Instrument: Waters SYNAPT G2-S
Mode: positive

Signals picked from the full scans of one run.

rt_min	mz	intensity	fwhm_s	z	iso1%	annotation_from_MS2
12.73	806.565	6.4e5	37	1	48	PC 38:6, C46H80NO8P [M+H]+
12.73	832.580	7.1e4	45	1	48	PC 40:7, C48H82NO8P [M+H]+
12.95	828.547	1.7e5	33	1	47	C46H80NO8P [M+Na]+
12.95	844.521	6.8e4	28	1	51
12.95	829.047	5.1e3	28	1	29
12.95	847.526	4.9e3	24	1	21
12.95	785.447	3.1e3	25	-	-
13.01	229.141	1.8e3	46	-	-
13.07	124.087	4.8e3	32	1	8
13.07	170.096	2.7e3	61	-	-
13.07	715.537	2.2e3	25	1	39
13.29	103.956	9.9e3	25	-	-
13.29	144.982	5.5e3	25	-	-
13.29	105.954	4.6e3	25	-	-
13.29	146.980	2.3e3	29	-	-
13.35	820.521	3.2e5	17	1	44
13.35	830.561	1.9e5	17	1	44
13.35	846.535	6.1e4	17	-	-
13.35	805.047	2.1e4	13	1	31
13.35	817.552	1.3e4	13	2	77
13.35	794.505	1.1e4	26	-	-
13.35	816.546	8.6e3	17	2	78
13.35	794.056	4.5e3	13	-	-
13.35	830.056	3.1e3	37	-	-
13.43	782.565	4.1e6	16	1	46
13.43	764.518	1.4e6	13	1	45	PE 38:6, C43H74NO8P [M+H]+
13.43	804.547	1.2e6	17	1	46
13.43	808.579	7.2e5	16	1	42
13.43	786.500	6.8e5	16	1	44	C43H74NNaO8P+
13.43	790.533	3.5e5	13	1	45	PE 40:7, C45H76NO8P [M+H]+
13.43	623.499	2.6e5	13	1	42
13.43	760.580	1.7e5	16	1	45
13.43	812.516	1.5e5	16	1	46
13.43	802.473	1.3e5	16	1	46
13.43	756.549	1.2e5	16	1	44
13.43	786.595	9.6e4	16	1	43
13.43	738.502	7.2e4	18	1	43
13.43	649.515	5.7e4	13	1	46
13.43	780.547	4.4e4	16	1	45
13.43	778.531	4.0e4	17	1	46
13.43	760.483	3.6e4	16	1	46
13.43	762.501	3.6e4	16	1	46
13.43	828.490	3.0e4	16	1	52
13.43	184.073	2.9e4	16	-	-
13.43	834.593	2.7e4	16	1	43
13.43	740.515	2.5e4	18	1	40
13.43	743.457	2.3e4	16	-	-
13.43	820.578	2.3e4	16	1	47
13.43	813.679	2.3e4	13	1	54
13.43	768.545	2.2e4	13	1	40
13.43	744.548	2.2e4	16	1	55
13.43	770.564	2.0e4	16	1	45
13.43	784.487	1.7e4	16	-	-
13.43	769.473	1.7e4	12	1	46
13.43	798.536	1.6e4	12	1	50
13.43	815.693	1.4e4	13	-	-
13.43	597.484	1.4e4	13	1	46
13.43	714.503	1.3e4	18	1	41
13.43	621.482	1.2e4	16	1	40
13.43	701.554	9.5e3	16	-	-
13.43	599.499	9.1e3	21	1	38
13.43	734.564	9.1e3	16	-	-
13.43	736.485	9.0e3	25	-	-
13.43	771.488	8.3e3	21	-	-
13.43	716.517	7.0e3	26	-	-
13.43	803.534	6.6e3	16	-	-
13.43	752.516	6.0e3	21	1	32
13.43	647.495	4.8e3	21	-	-
13.43	776.517	4.1e3	13	-	-
13.43	806.475	4.0e3	21	-	-
13.43	795.574	2.8e3	34	-	-
13.43	496.337	2.7e3	38	-	-
13.43	826.539	2.6e3	26	1	76
13.43	754.534	1.6e3	25	-	-
13.49	759.423	3.8e4	13	1	43
13.49	783.490	1.2e4	21	-	-
13.49	785.439	6.6e3	18	1	69
13.49	796.499	4.9e3	21	1	72
13.49	716.513	4.4e3	21	-	-
13.49	809.515	2.8e3	26	2	57
13.49	804.502	2.8e3	25	-	-
13.49	789.528	2.4e3	25	-	-
13.49	805.994	2.3e3	21	2	62
13.56	141.959	1.6e4	29	-	-
13.56	384.168	8.2e3	12	-	-
13.56	108.961	5.6e3	17	-	-
13.56	791.478	5.2e3	16	-	-
13.56	109.969	4.0e3	21	-	-
13.56	360.169	3.5e3	12	-	-
13.56	430.744	3.1e3	12	-	-
13.64	113.964	7.8e4	37	1	5
13.64	111.968	4.5e3	32	-	-
13.64	508.208	1.8e3	17	-	-
13.70	241.883	1.2e4	17	1	25
13.70	213.888	8.9e3	17	1	23
13.70	184.884	3.2e3	17	-	-
13.70	156.890	2.6e3	21	-	-
13.70	291.862	1.9e3	20	-	-
13.70	239.888	1.7e3	17	-	-
13.78	131.930	1.2e4	17	-	-
13.78	133.928	5.2e3	24	-	-
13.78	293.855	1.7e3	13	-	-
13.84	217.859	2.3e3	48	-	-
13.92	137.987	3.5e4	52	1	7
13.92	258.886	3.0e3	32	1	24
13.92	218.867	1.9e3	48	-	-
13.98	411.755	2.6e3	60	-	-
13.98	131.950	2.5e3	37	-	-
13.98	135.992	2.1e3	45	-	-
13.98	303.883	2.1e3	40	-	-
13.98	197.910	1.6e3	45	-	-
14.03	275.888	3.3e3	40	-	-
14.11	262.856	4.9e3	48	-	-
14.39	270.907	1.6e3	60	-	-
